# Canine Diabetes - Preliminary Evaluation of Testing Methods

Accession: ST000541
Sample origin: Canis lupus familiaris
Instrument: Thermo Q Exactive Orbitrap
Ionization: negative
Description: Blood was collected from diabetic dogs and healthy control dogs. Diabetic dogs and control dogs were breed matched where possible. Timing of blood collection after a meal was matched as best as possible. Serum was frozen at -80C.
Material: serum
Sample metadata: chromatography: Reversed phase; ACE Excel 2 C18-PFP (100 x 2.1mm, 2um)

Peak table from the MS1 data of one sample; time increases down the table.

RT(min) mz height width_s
11.15 197.0218 8.6e4 30
11.15 240.0594 3.5e4 3
11.15 275.0369 3.5e4 5
11.17 232.9854 7.4e4 3
11.17 243.1600 3.6e4 3
11.18 288.1452 4.7e5 3
11.18 214.0721 2.4e5 3
11.18 356.1326 5.4e4 3
11.20 401.0880 4.2e4 3
11.21 237.0744 1.1e5 3
11.21 125.0972 8.4e4 3
11.21 211.1339 5.3e4 3
11.21 185.1182 5.2e4 13
11.21 299.1863 3.3e4 4
11.23 382.1992 4.2e4 3
11.25 401.1718 3.2e4 4
11.27 393.1672 7.7e4 4
11.29 227.1288 2.7e5 4
11.29 199.0975 5.9e4 5
11.29 251.1287 5.9e4 4
11.30 288.1452 3.9e5 3
11.30 214.0721 2.9e5 3
11.30 104.9537 1.8e5 83
11.30 171.0664 1.8e5 3
11.30 356.1326 6.8e4 3
11.32 187.1339 2.3e5 3
11.32 253.1445 6.8e4 4
11.32 235.1009 5.9e4 7
11.32 237.1131 5.1e4 3
11.32 280.1684 4.1e4 16
11.32 238.9316 4.1e4 32
11.33 290.1973 1.4e5 15
11.33 188.9515 7.6e4 5
11.33 190.9477 5.0e4 5
11.33 90.9333 3.6e4 30
11.33 272.1866 3.6e4 15
11.36 260.9161 5.7e4 31
11.36 136.8946 5.5e4 31
11.37 152.0354 4.5e4 7
11.41 394.0819 5.1e5 4
11.41 400.0987 3.8e5 4
11.41 221.0820 3.0e5 3
11.41 349.1018 2.0e5 4
11.41 366.0496 9.8e4 3
11.41 462.0694 9.0e4 4
11.41 468.0854 5.4e4 3
11.41 384.0540 3.9e4 3
11.43 300.1006 4.5e5 3
11.43 91.0547 3.9e5 3
11.43 88.9876 1.9e5 4
11.43 389.9960 1.5e5 3
11.43 360.1113 1.3e5 3
11.43 410.0538 1.2e5 3
11.43 364.0483 5.3e4 3
11.43 348.1669 5.2e4 3
11.43 311.1856 4.7e4 4
11.43 98.9954 3.4e4 4
11.44 315.1807 1.5e5 3
11.46 361.0940 5.0e5 3
11.46 339.1116 4.3e5 3
11.46 142.0660 3.8e5 3
11.46 433.0930 3.6e5 3
11.46 186.0562 3.6e5 3
11.46 349.1401 3.0e5 3
11.46 439.1098 2.8e5 3
11.46 399.1222 1.3e5 3
11.46 341.1090 1.0e5 3
11.46 501.0808 7.6e4 2
11.46 116.0501 3.3e4 3
11.47 155.1078 4.9e4 3
11.50 248.9802 2.3e5 4
11.50 294.9856 1.1e5 4
11.50 122.0362 7.7e4 7
11.50 107.0249 4.4e4 7
11.50 148.0517 4.1e4 5
11.51 243.1600 3.0e5 3
11.51 387.2865 1.1e5 3
11.51 121.0520 3.8e4 19
11.51 249.1130 3.5e4 3
11.52 166.9243 9.0e4 66
11.54 310.9309 8.2e4 63
11.54 232.9146 5.1e4 61
11.54 293.1143 3.4e4 4
11.55 409.1868 2.6e5 3
11.55 197.0218 1.1e5 64
11.55 331.2490 6.4e4 3
11.55 375.1942 3.8e4 10
11.57 513.2453 1.2e5 3
11.57 503.2167 7.7e4 3
11.57 201.1497 6.1e4 4
11.58 378.9182 3.6e4 58
11.61 179.0711 3.7e4 7
11.63 180.1030 2.3e5 4
11.63 197.9631 9.9e4 63
11.64 365.2102 1.2e5 4
11.64 251.0925 7.3e4 3
11.64 207.1026 6.6e4 3
11.64 459.1914 3.3e4 4
11.65 397.2206 2.7e5 4
11.65 253.1445 1.5e5 3
11.65 93.0074 8.7e4 264
11.65 255.1601 8.2e4 4
11.65 465.2081 4.4e4 4
11.65 387.1920 3.9e4 4
11.67 195.9130 6.2e4 4
11.68 584.3568 1.5e5 5
11.68 119.9470 1.4e5 65
11.68 94.9247 3.7e4 84
11.70 331.2493 1.0e5 5
11.70 482.2950 5.6e4 6
11.72 217.0295 3.8e4 64
11.72 500.2787 3.5e4 6
11.73 146.9660 1.5e5 64
11.73 272.9727 4.5e4 3
11.74 170.9442 7.3e4 79
11.76 445.2961 2.5e5 3
11.76 215.0327 1.3e5 64
11.76 335.1864 5.5e4 3
11.77 311.1864 1.9e5 3
11.77 193.0869 7.4e4 3
11.77 207.9311 4.4e4 113
11.79 286.1294 4.3e4 3
11.80 227.1289 3.9e4 3
11.82 325.2019 1.2e5 3
11.82 313.1659 3.3e4 3
11.84 287.2228 4.2e4 4
11.86 207.1389 1.5e5 4
11.86 311.2229 7.0e4 4
11.86 477.3222 6.2e4 4
11.86 187.1339 6.0e4 11
11.86 238.9316 4.8e4 89
11.86 241.1444 4.3e4 11
11.88 201.9912 1.4e5 4
11.88 203.9882 4.5e4 4
11.89 365.1999 2.2e5 9
11.89 331.2492 1.1e5 3
11.90 239.1652 1.4e5 3
11.90 307.1546 9.9e4 3
11.93 117.0194 6.9e4 4
11.93 401.2937 3.4e4 3
11.96 314.1608 2.3e5 4
11.96 240.0877 1.3e5 4
11.96 197.0817 7.6e4 4
11.99 257.1758 1.3e5 7
12.01 309.1707 4.2e5 4
12.01 183.1025 4.8e4 4
12.01 201.1495 4.5e4 4
12.01 377.1577 4.5e4 3
12.02 104.9537 1.9e5 99
12.04 213.1496 8.4e4 4
12.05 102.9566 4.8e5 98
12.05 524.2782 5.0e4 5
12.05 82.9536 4.6e4 97
12.07 279.1600 6.8e4 3
12.07 166.0509 4.2e4 5
12.09 236.1416 7.7e4 4
12.09 177.0920 7.3e4 4
12.09 211.1340 3.2e4 4
12.11 361.1632 3.6e5 4
12.11 236.1056 1.3e5 3
12.11 329.1524 1.2e5 3
12.11 221.1543 1.2e5 4
12.11 295.1554 7.1e4 4
12.12 395.2436 8.9e4 4
12.12 273.2071 6.6e4 4
12.14 165.0556 3.6e4 5
12.15 92.9278 6.0e4 91
12.15 169.1234 5.8e4 4
12.17 239.1652 1.1e5 4
12.17 377.1579 6.8e4 4
12.17 121.9441 4.8e4 64
12.20 207.1389 2.4e5 5
12.20 500.2786 2.0e5 4
12.20 248.9603 1.8e5 99
12.20 243.1964 8.0e4 4
12.20 316.9477 6.0e4 90
12.21 307.1549 4.4e4 4
12.23 199.0192 3.5e4 63
12.26 313.2385 5.6e4 4
12.27 136.8947 9.6e4 73
12.27 287.2226 7.0e4 4
12.27 476.2782 5.6e4 5
12.27 215.1651 3.1e4 5
12.31 343.2126 4.6e4 5
12.31 355.1761 3.5e4 3
12.33 435.2962 2.6e5 4
12.33 425.2677 8.6e4 4
12.34 307.1550 3.6e4 3
12.36 398.9362 3.2e4 8
12.39 129.9758 2.5e5 99
12.39 512.2991 1.2e5 3
12.40 239.1288 7.7e4 4
12.42 309.1706 2.0e5 7
12.42 378.2412 1.8e5 3
12.42 277.1805 7.9e4 3
12.42 287.2225 6.5e4 3
12.43 313.2383 7.4e4 3
12.43 526.2938 3.4e4 4
12.49 271.1914 9.1e4 3
12.50 588.3303 7.3e4 8
12.50 71.0132 4.0e4 100
12.52 309.1706 3.3e5 4
12.52 562.3146 1.1e5 4
12.52 90.9332 8.1e4 54
12.52 315.2537 6.4e4 4
12.52 184.8962 4.3e4 76
12.53 785.4735 1.9e5 4
12.53 437.2404 1.0e5 4
12.53 283.1912 8.0e4 4
12.53 488.2377 7.7e4 5
12.53 524.2784 4.8e4 4
12.55 239.1652 3.1e4 4
12.56 580.2866 6.2e4 3
12.57 191.1077 4.9e5 4
12.57 500.2783 2.3e5 4
12.57 474.2625 1.3e5 4
12.57 564.3281 7.2e4 10
12.59 476.2779 5.6e4 4
12.61 435.2499 1.7e5 4
12.61 307.1163 1.1e5 4
12.61 195.1389 7.5e4 4
12.62 255.1965 3.3e4 5
12.63 538.3149 3.1e5 7
12.65 300.0669 6.7e4 4
12.65 290.0383 4.1e4 4
12.66 215.1651 6.5e4 3
12.66 286.0512 6.1e4 3
12.66 630.3025 6.0e4 3
12.66 262.9113 5.9e4 84
12.66 552.2856 4.1e4 3
12.66 265.1476 3.9e4 10
12.66 276.0223 3.8e4 3
12.68 586.3149 1.7e5 3
12.69 412.9663 4.3e5 9
12.71 368.9763 2.1e5 9
12.71 556.3250 6.1e4 3
12.71 91.0296 4.0e4 15
12.71 346.9743 3.9e4 8
12.72 450.2625 1.5e5 3
12.72 90.9332 8.9e4 32
12.72 145.9315 3.3e4 58
12.74 239.1288 1.0e5 4
12.76 393.1009 1.5e5 3
12.76 329.1523 1.2e5 3
12.76 351.1342 7.7e4 3
12.76 429.1508 7.1e4 3
12.76 441.1064 4.8e4 3
12.76 213.8799 4.0e4 25
12.78 383.2416 4.7e4 4
12.79 313.0783 3.5e5 4
12.79 528.2850 1.1e5 7
12.79 619.2884 6.4e4 7
12.79 396.0009 4.2e4 4
12.81 606.3022 1.6e5 8
12.81 610.2452 4.8e4 7
12.82 347.1838 1.5e5 3
12.84 155.8657 6.0e4 37
12.84 285.2072 4.6e4 4
12.85 153.8685 9.2e4 38
12.85 433.2344 5.7e4 3
12.86 260.9160 1.3e5 86
12.86 238.0719 3.4e4 3
12.88 526.3159 8.2e4 3
12.88 246.8862 4.5e4 37
12.89 544.2674 1.4e5 6
12.89 249.1495 8.4e4 3
12.89 328.9035 5.4e4 84
12.89 214.0509 4.6e4 3
12.89 257.9190 3.3e4 88
12.91 568.2654 7.6e4 3
12.91 182.8999 5.6e4 90
12.92 524.2783 1.4e5 3
12.92 229.1808 4.0e4 5
12.93 249.1130 1.4e5 3
12.93 263.1650 1.2e5 4
12.93 174.8870 6.9e4 32
12.93 116.8949 3.7e4 25
12.95 383.2413 2.5e5 3
12.95 285.2070 2.0e5 3
12.95 351.2305 1.1e5 3
12.96 504.3090 5.1e4 4
12.98 632.3178 3.9e5 3
12.98 554.3018 2.7e5 3
12.98 636.2607 1.6e5 4
12.98 164.8972 5.9e4 40
12.98 700.3042 4.6e4 3
12.98 171.9469 4.6e4 45
12.98 712.2612 4.1e4 4
12.98 622.2899 3.8e4 3
12.99 163.8973 5.0e5 67
12.99 119.9075 3.8e5 39
12.99 295.1549 3.3e5 3
12.99 656.3182 2.7e5 3
12.99 165.8944 1.8e5 39
12.99 578.3016 1.7e5 3
12.99 309.2070 1.6e5 3
12.99 121.9046 1.3e5 37
12.99 660.2614 1.2e5 3
12.99 646.2881 3.7e4 3
13.00 612.3298 1.1e5 3
13.00 243.1962 3.9e4 3
13.03 544.2656 2.8e5 4
13.03 576.2033 1.4e5 4
13.03 146.9660 9.5e4 6
13.03 159.9390 6.8e4 27
13.03 624.2082 3.2e4 3
13.05 526.3151 4.8e5 4
13.05 160.9354 2.5e5 26
13.05 524.2781 2.1e5 3
13.05 568.2653 1.8e5 3
13.05 600.2033 8.8e4 3
13.05 118.9237 8.6e4 42
13.05 194.9057 8.4e4 32
13.05 594.3028 3.2e4 3
13.05 137.8920 3.2e4 25
13.07 99.9255 1.9e5 42
13.07 255.1601 1.4e5 3
13.07 211.1703 9.3e4 3
13.07 120.9077 4.4e4 62
13.07 161.9355 4.2e4 25
13.10 612.3304 2.4e5 4
13.10 313.2384 8.6e4 4
13.10 127.9420 4.5e4 22
13.10 646.2892 3.4e4 3
13.12 656.3180 3.4e5 5
13.12 578.3017 2.9e5 4
13.12 660.2608 2.2e5 5
13.12 174.9260 1.4e5 8
13.12 528.3040 1.1e5 4
13.12 196.0250 9.8e4 6
13.12 130.9361 8.7e4 15
13.12 736.2603 4.1e4 5
13.12 157.0117 3.9e4 7
13.12 147.9469 3.7e4 12
13.12 125.8999 3.6e4 6
13.12 175.9242 3.3e4 15
13.13 504.3031 2.7e5 4
13.13 526.2919 1.2e5 3
13.13 361.1634 1.1e5 3
13.13 712.2612 8.2e4 5
13.13 101.9410 7.3e4 26
13.13 422.1037 5.0e4 3
13.13 393.1011 4.0e4 5
13.13 103.9368 3.3e4 14
13.14 700.3059 6.1e4 8
13.14 704.2486 6.0e4 6
13.14 622.2886 5.9e4 7
13.14 694.2875 3.2e4 5
13.16 297.1527 2.7e5 25
13.16 279.1963 1.6e5 2
13.16 163.0624 7.8e4 5
13.16 122.0360 7.0e4 7
13.16 148.0516 4.5e4 5
13.16 121.0519 4.4e4 5
13.16 118.0410 4.0e4 48
13.16 161.9028 3.3e4 9
13.16 123.0564 3.3e4 7
13.17 224.0926 2.6e5 4
13.17 215.0326 4.6e4 24
13.17 137.8981 4.1e4 24
13.19 295.2276 3.7e5 3
13.19 266.1031 8.2e4 3
13.20 102.9566 3.2e5 24
13.20 170.9442 3.4e4 24
13.21 614.3460 2.8e5 3
13.21 328.9035 4.6e4 23
13.21 88.9876 3.3e4 6
13.23 277.1806 2.2e5 3
13.23 248.9602 1.3e5 24
13.23 104.9536 1.2e5 24
13.23 258.9154 5.4e4 24
13.23 197.9630 5.0e4 22
13.23 316.9476 3.9e4 23
13.24 119.9469 8.2e4 22
13.26 526.2931 2.3e5 3
13.26 452.2782 1.8e5 4
13.26 90.9331 8.9e4 19
13.26 92.9284 4.4e4 24
13.26 184.8966 4.3e4 24
13.26 476.2778 3.3e4 4
13.27 271.2277 4.0e5 3
13.27 552.3304 1.9e5 5
13.27 87.0083 1.7e5 92
13.27 313.2383 9.8e4 3
13.27 146.9659 8.6e4 12
13.27 239.0677 4.7e4 3
13.28 260.9160 1.2e5 24
13.28 137.8918 4.9e4 23
13.28 117.0603 3.5e4 10
13.28 116.7950 3.2e4 5
13.30 189.9314 1.7e5 124
13.30 153.8685 8.6e4 24
13.30 448.9331 5.2e4 8
13.31 509.1235 3.4e4 11
13.33 590.3460 3.8e5 4
13.33 182.9001 6.2e4 24
13.33 246.8861 5.0e4 24
13.34 300.0668 7.3e4 3
13.34 682.3333 5.4e4 3
13.34 271.0644 5.3e4 3
